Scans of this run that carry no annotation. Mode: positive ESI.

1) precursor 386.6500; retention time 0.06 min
#m/z	Intensity
95.1280	162
105.1007	115
108.1309	71
126.0560	111
132.1031	125
147.1856	85
149.1813	123
151.1969	127
193.1765	191
225.0463	86
242.2582	190
246.2624	62
255.2280	168
256.1224	89
267.2406	233
271.2735	79
273.3085	128
275.2789	120
279.7265	107
284.3370	93
298.1481	70
311.0791	161
313.2078	143
313.8625	120
322.9920	61
324.7134	235
327.0463	342
329.2922	212
341.2520	187
342.2468	185
343.1123	207
351.2081	67
357.4432	214
358.1693	71
369.2214	999
372.1759	119

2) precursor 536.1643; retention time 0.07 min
#m/z	Intensity
149.0452	426
167.0559	169
221.0849	96
223.0639	90
239.0956	68
281.0518	486
299.0624	999
341.0186	64
344.9771	201
359.0293	153
415.0374	407

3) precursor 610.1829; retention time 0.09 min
#m/z	Intensity
149.0452	144
167.0559	56
221.0848	230
239.0955	175
281.0518	104
285.0103	254
299.0625	223
344.9775	49
355.0709	999
400.9860	93
415.0376	100
418.9962	84

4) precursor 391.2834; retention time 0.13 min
#m/z	Intensity
113.0922	372
149.0170	999
167.0154	180
261.0323	242
279.1272	978
331.0490	54
373.2286	174
374.2602	51

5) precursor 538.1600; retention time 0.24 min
#m/z	Intensity
149.0452	803
150.0432	67
151.0421	203
167.0557	297
168.0548	40
169.0525	90
221.0846	127
223.0660	129
225.0590	68
239.0952	76
281.0515	491
282.0522	179
283.0490	509
299.0623	854
300.0629	400
301.0595	999
341.0199	45
343.0159	104
344.9766	106
345.9755	79
346.9751	288
359.0281	98
360.0284	47
361.0259	189
415.0363	84
416.0381	126
417.0354	740
505.1071	62

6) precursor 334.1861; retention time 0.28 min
#m/z	Intensity
73.0993	67
97.1218	175
99.0520	105
101.0166	121
110.8630	55
113.1269	109
115.0912	136
123.0934	156
133.0464	60
139.0074	66
141.0276	55
149.1075	162
157.1983	105
167.1136	273
169.0584	175
171.0631	264
189.1211	73
204.2141	140
239.2034	54
241.0269	110
243.1431	51
249.2684	87
255.1303	89
258.1968	77
262.2505	62
267.1420	100
271.1311	179
274.1119	262
288.0406	197
289.1754	424
289.9933	62
293.0584	54
299.1265	239
316.1538	267
317.1646	999
319.8268	53

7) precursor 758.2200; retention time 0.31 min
#m/z	Intensity
149.0451	559
167.0557	230
221.0849	289
225.0430	307
239.0955	209
281.0519	479
285.0096	179
299.0623	999
326.9654	50
341.0180	300
344.9768	249
355.0710	316
359.0292	698
415.0375	373
429.0900	60
475.0021	48

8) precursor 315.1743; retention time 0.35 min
#m/z	Intensity
117.0309	999
193.0894	191
195.0431	70
297.1222	272

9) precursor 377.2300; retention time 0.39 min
#m/z	Intensity
139.1231	48
149.0294	41
167.1322	72
170.1057	69
202.1666	42
207.2611	54
221.1777	71
247.1346	112
249.1284	41
251.1904	79
254.1822	43
265.2661	44
266.0700	61
273.0338	60
289.0724	216
294.8737	68
303.3002	87
305.1162	109
312.9919	116
317.1843	215
318.3509	62
319.2001	167
331.1997	55
335.8685	175
336.8306	116
341.4147	276
342.2607	244
343.3044	41
344.3831	52
347.1332	57
349.2793	43
357.9995	46
359.3171	999
360.2350	386
361.1096	84
368.9240	51

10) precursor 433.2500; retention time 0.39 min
#m/z	Intensity
98.9844	999
208.9531	197
210.9504	248

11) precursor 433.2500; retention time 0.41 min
#m/z	Intensity
208.9590	134
210.9812	122
309.1877	40
311.2221	47
319.0080	229
320.9360	999
321.8934	84
322.9409	815
324.0614	98
343.1978	67
344.0789	50
345.2264	108
359.2890	41
370.1938	43
374.0732	41
389.1605	57
403.8956	43
415.1784	411
416.2489	244

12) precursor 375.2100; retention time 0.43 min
#m/z	Intensity
137.1187	80
138.0872	86
155.1371	56
163.1147	99
181.2354	74
191.0331	136
211.0963	60
221.2822	76
227.1754	69
234.8509	90
239.3012	140
243.2127	87
263.2359	117
269.2221	112
274.7893	94
279.0672	102
286.7753	86
296.0345	61
301.0930	219
307.0850	99
311.2791	63
315.0707	207
316.1147	98
324.0697	174
329.6751	194
331.0638	276
331.8704	117
332.8808	77
334.0908	53
334.9529	67
339.0949	99
340.1467	159
344.9995	84
357.1392	999
358.1483	555
359.0832	140

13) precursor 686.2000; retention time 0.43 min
#m/z	Intensity
142.8318	62
149.0452	420
167.0551	197
181.8983	63
221.0847	352
223.0784	143
225.0435	277
226.0430	132
227.0396	102
239.0940	206
241.0938	87
254.2173	61
281.0522	129
285.0096	253
287.0059	153
290.8987	74
299.0610	205
300.0648	71
301.0591	119
303.1223	78
341.0169	424
342.0196	176
343.0162	442
355.0700	529
356.0708	252
357.0678	469
359.0285	963
360.0294	543
361.0261	999
402.9868	114
420.9892	73
429.0903	210
430.0899	158
431.0887	481
455.9005	73
461.3511	68

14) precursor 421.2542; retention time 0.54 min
#m/z	Intensity
116.0958	61
127.1402	50
171.1324	88
275.1548	87
277.2007	43
283.1695	66
297.0540	101
307.0768	115
324.3159	52
331.1023	42
359.0491	66
360.9548	359
363.1017	99
369.3705	53
372.3674	45
378.1066	62
379.1007	129
385.3362	171
386.0837	107
390.9655	88
397.8514	68
403.2184	999
404.2000	370
405.0778	129
412.3724	121

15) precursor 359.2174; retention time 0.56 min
#m/z	Intensity
105.1344	116
174.9171	69
193.2327	88
196.9242	58
211.0628	106
213.1224	45
229.2922	81
239.2379	149
239.9306	49
247.1215	68
255.2628	42
267.0757	58
269.0252	60
271.1151	79
283.2690	57
285.2573	87
296.9296	190
299.0300	221
305.0793	83
313.1993	53
315.1486	173
316.3462	41
316.9984	159
318.0307	56
323.0164	60
325.2571	47
329.3573	68
331.0650	52
341.1125	999
342.1584	502

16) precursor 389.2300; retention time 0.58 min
#m/z	Intensity
181.0715	47
225.1754	55
226.9858	52
241.1687	126
245.0716	52
251.2004	85
257.0957	103
258.1144	55
271.2073	63
279.0637	66
281.2059	103
291.0829	77
304.1126	54
309.1174	64
327.3262	96
327.9821	101
329.0615	453
331.1826	273
333.1697	128
344.3965	71
345.0054	157
345.9608	198
346.8743	72
347.8685	165
348.6996	59
353.2709	199
354.1854	118
359.0981	111
361.3626	64
364.9608	90
368.8998	57
371.1241	782
372.1469	999
373.0948	79
375.7856	58
383.3819	171

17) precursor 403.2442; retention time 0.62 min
#m/z	Intensity
123.0848	61
125.0312	44
140.0691	70
191.2067	60
197.0876	52
205.1267	120
255.2343	169
263.2988	62
267.3183	169
271.1837	193
283.2353	111
284.0930	48
293.2094	69
297.2443	138
301.2249	46
314.2875	44
317.1263	89
322.9130	57
326.9958	52
329.2290	165
330.8612	82
340.3291	59
341.0542	109
343.2050	138
344.0746	87
345.1617	74
346.0554	66
347.3138	68
351.2964	62
359.9605	52
361.2937	85
362.0317	51
367.4336	125
368.1987	63
385.2851	999
386.3082	521

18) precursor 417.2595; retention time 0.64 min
#m/z	Intensity
117.1092	62
162.0022	65
209.0742	67
221.1916	65
255.2057	120
261.1402	89
267.0975	65
268.0447	57
277.1373	93
285.1732	66
293.0959	58
297.2342	135
317.0088	110
318.6744	99
319.3088	67
327.3882	87
328.9735	271
338.1469	125
341.1852	65
343.2505	121
344.7647	99
353.0702	98
353.9475	57
355.2781	57
356.9998	313
359.1340	184
361.3347	57
372.9217	86
373.9158	169
374.9086	170
376.1339	114
382.0945	182
389.1019	56
399.0885	999
400.1911	876
401.0741	159

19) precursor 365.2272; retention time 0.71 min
#m/z	Intensity
109.0559	52
123.1233	78
137.1321	44
158.8820	58
169.1342	46
179.0559	81
181.0504	43
186.0132	45
203.0851	43
209.0227	66
219.1743	103
223.2207	49
263.2084	59
267.2367	61
277.0364	88
278.7750	55
290.9706	64
293.0303	64
303.1722	40
304.8860	194
307.0219	100
307.9162	65
309.9625	75
319.0109	52
321.0244	66
323.9991	52
329.2284	97
335.7021	47
347.2043	999
348.2048	237

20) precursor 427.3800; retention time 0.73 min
#m/z	Intensity
110.9959	43
129.0570	177
185.1035	145
203.1704	57
269.1642	999
287.2264	239
297.1829	110
315.3231	371
339.2848	40
367.2022	73
409.3815	150

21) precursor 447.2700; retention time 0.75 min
#m/z	Intensity
141.0787	166
289.0963	152
307.1355	61
387.0839	78
404.9759	44
412.1236	41
429.0680	150
430.2973	145
431.0797	999

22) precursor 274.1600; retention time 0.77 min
#m/z	Intensity
232.8920	55
239.2390	142
256.1699	180
257.1271	999
258.0380	67

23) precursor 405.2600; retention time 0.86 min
#m/z	Intensity
155.0592	59
183.1775	64
207.0650	75
216.2344	103
242.1415	60
248.2274	60
255.2300	67
257.1813	69
267.1381	63
273.1040	112
275.1625	76
287.1761	116
289.1565	111
292.1726	100
298.3419	143
317.1379	74
320.0374	67
324.2346	80
343.2391	101
344.9204	224
346.3143	330
347.2215	231
348.2594	75
352.1861	61
359.2171	59
360.3431	72
361.0778	160
362.0278	58
363.8850	76
369.1679	341
370.2888	155
377.2379	109
387.2104	999
388.1449	490
394.2877	158
396.0069	101

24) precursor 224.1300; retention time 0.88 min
#m/z	Intensity
105.0138	57
116.0793	49
146.1380	56
147.1317	41
148.1103	41
150.0331	149
159.1536	64
164.1481	103
165.1348	94
174.9225	67
178.1285	319
180.2054	72
183.1145	88
188.1514	51
189.0991	88
196.1167	81
204.1032	123
206.1833	999
207.1999	189
208.0269	202
212.8435	72

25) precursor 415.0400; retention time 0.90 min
#m/z	Intensity
209.0828	70
211.1563	70
255.0808	148
257.1021	83
269.1992	93
273.0282	50
283.1107	261
285.1379	62
290.0009	59
295.2156	96
299.2366	64
305.1933	55
326.1333	74
327.2185	401
337.2112	106
340.2459	60
341.2360	121
343.1889	68
351.2425	142
352.7381	98
355.0749	374
356.0805	96
356.9166	70
364.0492	77
367.8752	99
369.3054	83
370.8950	255
373.0531	60
374.0091	59
379.3954	152
396.0304	219
397.2084	999
398.2025	302
400.7423	67
406.1696	253
406.7877	82

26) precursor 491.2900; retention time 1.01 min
#m/z	Intensity
111.0596	103
195.1030	86
285.1079	104
309.2277	101
324.2277	75
329.1393	82
331.1170	102
335.0155	136
341.1687	76
344.3067	138
361.1721	89
377.2640	116
391.3610	90
393.2737	183
399.9902	109
403.2175	197
405.3695	92
417.4961	79
418.8469	89
419.6780	94
428.1093	87
429.3844	231
430.0479	160
431.3101	500
432.0817	185
433.0097	80
434.1322	115
446.8752	312
447.9153	221
448.9049	133
456.0442	269
459.2858	102
464.9451	96
473.1111	999
474.1764	330
489.2133	98

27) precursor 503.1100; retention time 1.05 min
#m/z	Intensity
149.0496	48
209.2025	48
221.0319	121
280.9915	999
297.2011	82
313.0488	65
314.3033	50
341.1346	67
353.3042	49
355.3562	64
359.0835	66
371.3415	57
405.0767	85
409.4658	51
413.3764	49
415.1040	453
417.8875	47
426.6963	53
427.3863	46
429.2324	51
431.2751	121
432.2036	46
440.2080	107
441.1583	48
443.0222	280
445.0615	61
457.1865	56
459.0799	78
460.1118	57
461.3523	77
467.3288	149
468.3029	107
476.0102	52
485.1887	565
486.1778	312
494.9363	126

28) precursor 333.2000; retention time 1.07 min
#m/z	Intensity
123.1299	160
125.0852	89
149.0461	312
179.0488	49
193.2172	98
195.1616	49
198.1064	74
201.1064	56
203.1323	93
205.2224	63
216.1796	90
227.2849	80
235.2163	221
243.1379	76
249.1183	147
251.1121	99
253.2146	194
255.0132	171
258.8897	47
270.1343	120
271.2323	250
273.1675	366
274.0540	226
277.2863	120
287.0795	81
288.2613	168
288.9231	121
290.0909	201
290.8611	58
292.2641	122
297.3411	319
298.1730	47
301.1338	66
314.1706	92
315.2526	999
316.1736	503

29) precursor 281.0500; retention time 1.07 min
#m/z	Intensity
95.0856	35
109.1013	37
123.0407	17
193.1222	28
223.2345	18
235.1308	41
245.1555	28
245.2258	21
254.9442	37
263.1261	38
263.1667	28
263.2006	21
281.0513	999

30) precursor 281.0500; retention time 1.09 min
#m/z	Intensity
97.1064	46
123.0940	71
149.1030	57
169.1309	79
193.1695	64
221.1375	66
223.0922	111
235.2344	205
237.1466	53
239.2613	66
239.9160	40
245.1562	139
253.1221	40
263.0919	999
263.9406	72

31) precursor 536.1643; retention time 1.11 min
#m/z	Intensity
149.0452	460
167.0557	180
221.0848	93
223.0639	99
239.0952	71
281.0517	504
299.0623	999
341.0182	73
344.9770	195
359.0294	153
415.0371	448

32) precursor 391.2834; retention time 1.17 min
#m/z	Intensity
113.1198	336
148.9997	911
167.0115	243
261.2144	217
279.1332	999
279.9479	45
331.1931	57
373.2449	197
374.1525	72

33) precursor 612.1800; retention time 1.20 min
#m/z	Intensity
149.0449	672
150.0434	110
151.0421	132
167.0556	237
221.0843	518
222.0860	85
223.0813	232
225.0431	77
239.0949	389
240.0963	125
241.0911	193
267.0004	41
268.0015	41
268.9946	61
281.0504	161
282.0518	91
283.0484	175
285.0097	877
286.0096	347
287.0070	738
299.0619	413
300.0630	133
301.0590	355
344.9747	84
345.9743	63
346.9747	149
355.0698	631
356.0700	434
357.0677	999
400.9846	86
401.9846	91
402.9830	310
417.0335	111
418.9948	79
419.9982	77
420.9920	284

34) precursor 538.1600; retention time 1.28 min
#m/z	Intensity
149.0450	791
150.0435	103
151.0419	203
167.0555	279
169.0522	74
221.0849	123
223.0650	111
225.0495	55
239.0943	76
281.0516	428
282.0522	180
283.0486	458
299.0620	881
300.0624	384
301.0591	999
343.0155	91
344.9758	140
345.9770	99
346.9743	354
359.0285	81
360.0291	60
361.0261	235
415.0360	104
416.0392	123
417.0351	721

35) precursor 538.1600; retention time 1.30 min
#m/z	Intensity
281.0443	78
283.0105	112
505.0612	365
520.3054	81
521.1469	999

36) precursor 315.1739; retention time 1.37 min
#m/z	Intensity
117.0718	999
193.1566	141
195.1164	102
255.1818	40
297.1769	220

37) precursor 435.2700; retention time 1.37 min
#m/z	Intensity
98.9844	999
108.9017	51
208.9544	72
210.9508	275
212.9479	56
433.5139	45

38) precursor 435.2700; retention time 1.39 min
#m/z	Intensity
209.0026	75
217.1147	44
221.1397	43
221.9278	54
230.2285	61
239.0994	77
263.1782	65
290.1730	71
315.9266	44
321.0098	239
322.9671	999
324.0483	50
324.9301	314
329.3594	43
331.1328	42
343.1960	47
347.2302	80
361.2345	125
372.9912	196
375.1005	259
376.1071	100
377.3276	138
391.1777	65
393.0533	90
399.3625	130
408.4102	112
417.2516	686
418.2913	70
430.3028	85

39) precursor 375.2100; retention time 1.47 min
#m/z	Intensity
99.0883	86
153.0190	160
197.1397	118
207.0086	119
217.1976	138
233.2084	93
239.2359	136
251.2547	84
256.9713	130
258.9688	86
260.9977	102
264.9833	193
266.1030	146
269.2844	107
274.9319	155
287.0977	110
300.0283	185
301.2440	174
313.2605	115
313.9358	88
315.0171	211
317.0062	449
319.2437	158
329.1492	210
330.4092	177
331.1484	130
333.1311	218
334.8560	158
339.1723	303
340.2576	138
348.2280	108
349.1702	126
357.1626	999
358.0098	347
359.1503	157
365.7615	143

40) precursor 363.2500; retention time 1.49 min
#m/z	Intensity
99.0821	489
149.0451	163
209.1539	42
247.1525	999
265.0677	131
275.2671	42
302.9672	155
305.0770	125
317.2948	42
319.1064	103
343.9444	61
345.1447	343
346.1277	179

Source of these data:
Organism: Homo sapiens
Instrument: LTQ Orbitrap Velos
Extract: MPLEx chloroform/methanol, lipid phase
Method: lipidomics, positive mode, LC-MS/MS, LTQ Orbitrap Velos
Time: 0 h
Material: primary human airway epithelial cells
Treatment: mock infection
Data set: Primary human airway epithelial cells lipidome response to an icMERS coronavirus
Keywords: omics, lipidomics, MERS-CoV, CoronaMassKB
